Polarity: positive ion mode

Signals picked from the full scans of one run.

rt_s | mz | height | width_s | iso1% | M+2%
968 | 656.593 | 3.4e1 | 4 | - | -
968 | 145.957 | 2.3e1 | 7 | - | -
968 | 565.544 | 5.6e1 | 10 | - | -
968 | 508.486 | 5.0e1 | 9 | - | -
968 | 601.540 | 4.2e1 | 5 | - | -
968 | 708.710 | 3.0e1 | 4 | - | -
968 | 527.524 | 2.8e1 | 4 | - | -
968 | 728.684 | 2.8e1 | 5 | - | -
968 | 480.444 | 2.5e1 | 8 | - | -
968 | 492.457 | 2.4e1 | 7 | - | -
968 | 498.892 | 2.2e1 | 6 | - | -
968 | 186.146 | 2.1e1 | 10 | - | -
968 | 521.479 | 2.0e1 | 4 | - | -
969 | 512.518 | 5.4e1 | 7 | - | -
969 | 546.503 | 4.8e1 | 3 | - | -
969 | 584.496 | 2.9e1 | 4 | - | -
969 | 682.639 | 2.7e1 | 5 | - | -
969 | 703.674 | 2.4e1 | 4 | - | -
969 | 500.515 | 1.8e1 | 5 | - | -
969 | 142.991 | 1.3e1 | 6 | - | -
969 | 537.907 | 1.1e1 | 4 | - | -
969 | 676.657 | 6.0e1 | 4 | 56 | -
969 | 556.574 | 3.8e1 | 11 | - | -
969 | 535.495 | 3.7e1 | 6 | - | -
969 | 484.484 | 3.5e1 | 5 | - | -
969 | 544.474 | 2.3e1 | 3 | - | -
969 | 113.013 | 1.6e1 | 7 | - | -
970 | 658.609 | 5.1e1 | 5 | - | -
970 | 525.517 | 4.2e1 | 9 | - | -
970 | 541.550 | 3.3e1 | 7 | - | -
970 | 470.470 | 2.2e1 | 6 | - | -
970 | 141.984 | 2.2e1 | 4 | - | -
970 | 641.557 | 1.9e1 | 4 | - | -
970 | 497.485 | 1.9e1 | 4 | - | -
970 | 768.700 | 1.5e1 | 6 | - | -
970 | 660.628 | 6.1e1 | 14 | - | -
970 | 593.565 | 5.9e1 | 4 | - | -
970 | 569.566 | 4.9e1 | 4 | - | -
970 | 642.588 | 4.5e1 | 9 | - | -
970 | 704.693 | 4.3e1 | 12 | - | -
970 | 511.498 | 3.4e1 | 3 | - | -
970 | 673.636 | 3.1e1 | 14 | - | -
970 | 427.293 | 2.4e1 | 4 | - | -
970 | 726.687 | 2.2e1 | 4 | - | -
971 | 614.547 | 5.7e1 | 7 | - | -
971 | 670.616 | 3.8e1 | 5 | - | -
971 | 504.437 | 2.9e1 | 5 | - | -
971 | 639.656 | 2.7e1 | 5 | - | -
971 | 250.168 | 1.4e1 | 5 | - | -
971 | 510.495 | 5.9e1 | 4 | - | -
971 | 635.620 | 4.6e1 | 7 | - | -
971 | 482.461 | 3.8e1 | 7 | - | -
971 | 362.921 | 3.3e1 | 6 | - | -
972 | 605.569 | 5.3e1 | 9 | - | -
972 | 430.912 | 4.8e1 | 4 | - | -
972 | 649.634 | 4.7e1 | 7 | - | -
972 | 686.646 | 4.1e1 | 3 | - | -
972 | 537.508 | 3.9e1 | 3 | - | -
972 | 413.267 | 3.1e1 | 4 | - | -
972 | 693.703 | 3.1e1 | 5 | - | -
972 | 508.478 | 5.5e1 | 6 | - | -
972 | 656.605 | 5.1e1 | 13 | - | -
972 | 265.963 | 4.5e1 | 8 | - | -
972 | 629.557 | 2.9e1 | 5 | - | -
973 | 586.522 | 5.7e1 | 7 | - | -
973 | 611.605 | 3.9e1 | 4 | - | -
973 | 549.509 | 3.4e1 | 4 | - | -
973 | 531.368 | 1.8e1 | 4 | - | -
973 | 543.462 | 1.4e1 | 4 | - | -
973 | 567.556 | 5.6e1 | 5 | - | -
973 | 666.669 | 5.0e1 | 10 | - | -
973 | 629.574 | 3.2e1 | 9 | - | -
973 | 140.994 | 2.6e1 | 8 | - | -
973 | 634.859 | 2.5e1 | 13 | - | -
973 | 694.700 | 2.4e1 | 3 | - | -
973 | 712.655 | 2.3e1 | 3 | - | -
974 | 577.546 | 6.1e1 | 4 | - | -
974 | 143.955 | 3.7e1 | 4 | - | -
974 | 671.616 | 2.4e1 | 3 | - | -
974 | 529.370 | 1.8e1 | 4 | - | -
974 | 736.773 | 1.4e1 | 5 | - | -
974 | 617.397 | 9.1e0 | 4 | - | -
974 | 609.607 | 5.7e1 | 20 | - | -
974 | 498.492 | 4.3e1 | 9 | - | -
974 | 506.459 | 3.4e1 | 4 | - | -
974 | 701.654 | 2.4e1 | 4 | - | -
974 | 399.294 | 2.2e1 | 5 | - | -
974 | 754.707 | 1.8e1 | 4 | - | -
974 | 695.684 | 1.4e1 | 4 | - | -
975 | 674.648 | 5.0e1 | 3 | - | -
975 | 628.578 | 4.6e1 | 2 | - | -
975 | 680.678 | 3.3e1 | 5 | - | -
975 | 103.955 | 2.8e1 | 16 | - | -
975 | 658.622 | 5.8e1 | 13 | - | -
975 | 651.648 | 5.3e1 | 13 | - | -
975 | 551.532 | 4.8e1 | 10 | - | -
975 | 716.685 | 2.7e1 | 4 | - | -
975 | 487.365 | 1.7e1 | 4 | - | -
975 | 486.505 | 1.7e1 | 7 | - | -
976 | 676.666 | 6.7e1 | 12 | 45 | -
